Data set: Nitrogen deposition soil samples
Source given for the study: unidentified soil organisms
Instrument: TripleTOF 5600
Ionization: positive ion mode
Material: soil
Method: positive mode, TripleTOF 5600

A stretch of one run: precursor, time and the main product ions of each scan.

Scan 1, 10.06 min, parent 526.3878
71.0860 5
80.0505 100
85.1012 5
102.1286 4
105.0736 4
109.1040 4
149.0195 5
167.0362 7
473.4145 12
491.4418 39
491.4903 12
526.3915 3

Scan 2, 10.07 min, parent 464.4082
71.0899 5
73.0488 24
74.0483 4
75.0473 5
107.0519 5
133.0661 10
147.0665 30
148.0715 6
149.0257 21
149.0677 8
163.0768 3
163.1139 3
165.0924 23
181.0858 4
205.1259 7
207.0333 7
208.0374 3
209.0348 11
326.9753 8
326.9954 13
341.0197 21
342.0244 26
343.0197 100
344.0227 11
429.3727 55
431.0847 53
447.1214 29
447.1566 4

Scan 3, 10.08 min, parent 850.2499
73.0490 4
147.0681 3
221.0858 3
223.0663 8
267.0009 15
281.0522 24
297.0843 11
341.0197 32
355.0701 100
358.3099 7
359.0302 4
359.3233 5
371.1042 61
385.3450 3
389.1139 3
415.0381 7
429.0889 38
445.1190 33
463.1294 3
503.1039 10
503.1286 3
519.1298 3
577.1337 4
799.1801 5
815.2012 16
815.2406 4
833.5688 3
850.2451 55

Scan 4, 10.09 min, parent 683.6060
100.1141 2
105.0712 3
117.0723 4
131.0875 4
337.2917 3
355.2981 6
364.3632 2
365.3598 4
367.3019 3
381.3873 6
382.3881 7
383.3894 3
383.4065 3
384.3260 68
401.3524 42
620.6000 6
620.6213 6
638.6302 6
646.6413 4
647.6393 31
665.5979 100
665.6863 2
666.5992 2
679.5768 58
680.5845 2

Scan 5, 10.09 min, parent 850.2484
73.0489 4
147.0662 4
207.0323 2
221.0836 5
223.0651 8
267.0016 15
280.1749 2
281.0501 24
297.0839 6
326.9681 2
341.0185 25
355.0712 100
356.0668 4
371.1005 60
382.3923 3
383.3977 2
384.3235 8
415.0349 4
429.0885 30
445.1203 37
503.1089 13
519.1356 4
577.1249 4
797.5767 3
799.1990 3
815.2075 16
833.5585 3
850.2490 50

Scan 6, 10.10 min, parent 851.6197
195.0337 87
223.0612 18
267.0059 19
281.0496 52
282.0492 22
283.0448 24
341.0174 33
342.0180 23
343.0190 41
355.0673 100
356.0675 70
357.0700 62
371.1009 81
372.1042 39
373.0961 39
429.0850 35
430.0942 31
431.0774 17
445.1224 35
446.1251 25
447.1171 56
639.5710 21
657.5777 25
815.5666 18
816.5642 35
817.2058 44
833.5992 25
851.6088 58

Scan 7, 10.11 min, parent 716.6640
105.0724 2
355.3062 2
358.3112 30
375.3393 15
384.3274 23
385.3417 3
401.3503 16
639.5835 100
657.5532 4
657.5854 29
657.6270 2
662.6063 3
663.5813 6
680.6216 6
680.6467 4
681.6090 8
685.6349 3
698.6137 3
698.6399 8
699.5698 4
699.6168 3
699.6543 3
705.5892 21
705.6238 8

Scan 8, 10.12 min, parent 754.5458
135.1199 11
184.0747 18
247.2049 11
311.2579 100
321.2491 66
323.2656 14
355.3018 22
381.3874 13
382.3976 34
383.4001 16
384.3244 60
384.3461 19
409.3575 22
411.3560 27
423.3608 10
557.4221 18
557.4548 79
575.4703 76
575.4985 12
645.6273 23
647.6448 15
647.6568 12
665.6111 20
681.6387 15
719.5778 13
736.5139 10
736.5671 20
737.5519 17

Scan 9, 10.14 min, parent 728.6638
105.0744 3
131.0871 2
145.1034 2
271.1980 2
355.2990 5
384.3246 43
401.3492 33
638.5774 2
647.6251 2
647.6514 9
665.5457 6
665.5935 100
683.5956 26
683.6353 8
705.5632 17
705.5943 18
705.6243 8
710.5417 4
710.6188 7

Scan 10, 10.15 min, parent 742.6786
80.0486 4
105.0709 4
107.0889 3
159.1175 5
367.2960 9
384.3142 13
384.3332 21
391.3073 9
401.3523 38
411.3535 3
544.4684 4
580.5189 5
647.6477 12
665.5450 4
665.5929 100
665.6217 40
665.6589 4
666.6088 16
678.5250 4
683.5775 7
683.6133 44
683.6542 9
684.6036 5
689.5548 6
707.5316 7
707.6394 12
725.6019 4
742.6894 10

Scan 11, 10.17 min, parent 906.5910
81.0714 4
111.1190 11
121.0641 3
123.1172 6
149.0611 10
373.3210 10
429.2831 5
481.3195 35
623.4123 20
623.4362 98
623.4567 10
673.4449 14
789.4657 93
789.5101 100
789.5466 22
803.6826 22
821.5106 23
821.5369 15
834.6019 23
839.5118 57
853.6422 46
871.5630 8
871.6401 16
889.6528 8

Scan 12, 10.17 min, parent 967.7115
105.0665 3
355.3083 3
384.3286 19
386.3448 9
397.3485 11
401.3469 9
401.3625 1
403.3522 3
411.3610 5
427.2954 3
665.5491 3
665.5981 42
667.5766 3
667.6143 28
914.6908 1
949.8641 19
949.8918 8
967.6974 100

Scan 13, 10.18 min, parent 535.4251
85.1073 3
94.0677 12
136.1174 5
147.0667 8
163.0789 6
175.1468 5
217.1928 7
221.0912 5
248.1998 80
281.0533 31
290.2484 53
297.1970 2
326.9620 23
332.2943 100
332.3177 2
332.3383 2
339.2449 26
415.0327 11
419.3170 7
503.1065 18
517.4575 11
518.2274 48
535.4222 92

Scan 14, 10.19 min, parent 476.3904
80.0504 100
97.0995 2
121.0653 28
135.0807 3
147.0770 4
179.1814 3
229.1599 2
275.2828 4
313.2648 4
347.1811 2
397.3439 28
441.3956 2

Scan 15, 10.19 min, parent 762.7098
111.1173 2
121.0654 20
135.0810 4
147.0825 3
161.0997 2
165.1680 3
191.1833 2
193.1936 3
217.1531 5
231.1702 4
257.1919 4
261.2206 2
275.2715 4
313.2563 3
397.3456 100
397.3848 3
645.6370 8
667.5878 4
667.6211 11
685.5900 3
703.6181 7
703.6378 4
709.5663 5
727.5981 3
744.5072 2
744.5353 4
745.3544 3
745.5569 3

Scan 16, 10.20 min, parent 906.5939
293.2145 3
331.2218 3
397.3416 3
401.2506 5
429.0804 2
431.2790 3
431.2907 2
457.2836 2
481.3263 9
605.4073 11
623.4255 35
623.4666 2
655.4445 8
673.4717 9
771.5024 14
789.4633 14
789.4938 41
807.4899 3
821.4980 4
821.5278 6
839.5007 4
839.5250 5
840.5136 3
871.5285 4
871.5640 4
871.6286 3
888.6240 3
906.5914 100

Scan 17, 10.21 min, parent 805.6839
81.0724 3
83.0857 13
97.1015 2
111.1184 2
121.0641 21
135.0815 4
139.1485 4
165.1647 2
179.1797 3
193.1958 2
229.1582 3
243.1742 2
257.1881 2
269.1926 4
275.2723 7
313.2616 3
325.2462 6
397.3451 100
398.3522 2
409.3442 90
805.6959 5

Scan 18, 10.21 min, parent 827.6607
83.0865 3
159.1259 3
397.3431 6
419.3279 100
420.3410 8
431.3284 96
449.3339 8
636.4869 3
805.6066 12
809.6004 3
827.6719 41

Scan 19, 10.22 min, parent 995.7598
312.2922 3
419.3283 5
599.4265 100
665.5869 4
924.6252 3
995.7634 24

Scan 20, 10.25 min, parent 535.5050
67.0580 12
73.0507 17
81.0698 40
83.0831 10
94.0697 27
109.1010 18
111.1181 4
133.1045 12
147.0634 17
147.0780 17
173.0772 28
207.0290 5
248.2012 63
251.1211 11
265.0209 17
281.0489 100
290.2509 24
299.0620 12
326.9648 38
332.2923 80
341.0160 29
363.1707 27
415.0274 36
503.1007 28
517.4568 8
518.2074 16
518.2299 16

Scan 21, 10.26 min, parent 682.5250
100.1131 4
364.3597 5
365.3628 6
381.3847 12
382.3880 25
646.6287 100
664.6381 30

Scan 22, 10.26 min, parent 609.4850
111.0444 6
137.0931 4
145.1019 3
163.1148 4
165.0915 100
179.1091 4
181.1224 22
203.1050 6
217.1200 10
281.0522 5
331.2728 5
333.2114 7
334.2447 4
355.0695 6
357.2067 4
385.2413 8
399.3286 6
411.3620 11
427.3599 15
429.3731 35
555.5115 7
574.4449 5
591.4824 5
591.5048 10
591.5674 12
592.4464 8
592.4699 13
609.4826 75

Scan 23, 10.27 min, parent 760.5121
80.0501 4
119.0849 6
131.0860 2
355.3006 4
367.3042 2
384.3254 32
401.3506 30
498.3772 4
503.3818 3
665.5955 100
681.4691 14
683.5967 17
683.6359 5
701.6164 55
707.5737 2
743.5505 2
743.6006 3
760.5130 4

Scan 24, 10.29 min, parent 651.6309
100.1105 10
313.2760 2
337.2713 2
339.2928 6
352.3524 6
364.3479 2
369.3765 20
369.3974 3
381.3637 2
381.3842 20
598.5093 3
615.4906 3
616.5050 32
617.5088 7
617.5266 8
633.5713 2
633.6214 100
633.7010 3
651.6254 32

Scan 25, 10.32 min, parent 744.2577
259.2433 12
266.9964 14
276.2671 49
281.0515 20
288.2553 9
341.0187 41
355.0671 42
371.0944 18
384.3274 33
386.3378 26
397.3447 12
401.3540 21
403.3624 16
413.3601 15
429.0900 53
445.1075 13
534.4835 19
546.4794 37
546.5092 13
564.4767 12
564.5018 35
582.5255 10
667.6155 100
685.6296 42
709.5510 13
726.5437 72
726.5714 38
727.5443 16

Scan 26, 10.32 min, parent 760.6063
236.1518 3
384.3268 29
401.3495 29
402.3643 3
480.3655 4
498.3733 11
665.5384 2
665.5986 94
683.6149 18
701.6192 36
760.6042 100

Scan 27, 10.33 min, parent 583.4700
81.0708 3
93.0693 2
95.0850 2
125.0961 3
163.0728 4
201.1623 2
283.2620 3
411.3609 100
412.3621 8
529.5038 5
547.5107 5
548.5077 3
548.5556 3
565.4105 4
565.5256 15
583.4659 35

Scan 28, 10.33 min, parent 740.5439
147.1158 4
177.1637 6
205.1601 7
279.1852 3
279.1983 4
293.2285 3
330.1700 29
381.3888 30
410.3504 4
411.3584 12
412.3741 7
483.3458 89
485.3578 11
501.3564 9
645.6264 100
663.6328 16
663.6725 3
681.5723 7
681.6529 70
687.5324 9
687.5898 6
705.5173 5
705.5662 8
705.5911 5
722.5862 4
722.6164 7
723.5020 4
723.5391 15

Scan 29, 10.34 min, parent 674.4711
105.0704 3
355.2922 2
358.3089 34
375.3377 17
384.3270 19
401.3515 17
533.4567 34
621.4478 3
639.5821 100
656.6120 3
657.5785 20
657.6194 7

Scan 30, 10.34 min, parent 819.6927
85.1022 3
95.0889 7
121.0650 8
165.1655 3
262.2548 17
280.2613 8
298.2759 4
409.2010 9
409.3469 100
411.3552 35
534.4785 8
534.5095 11
552.4915 32
552.5242 22
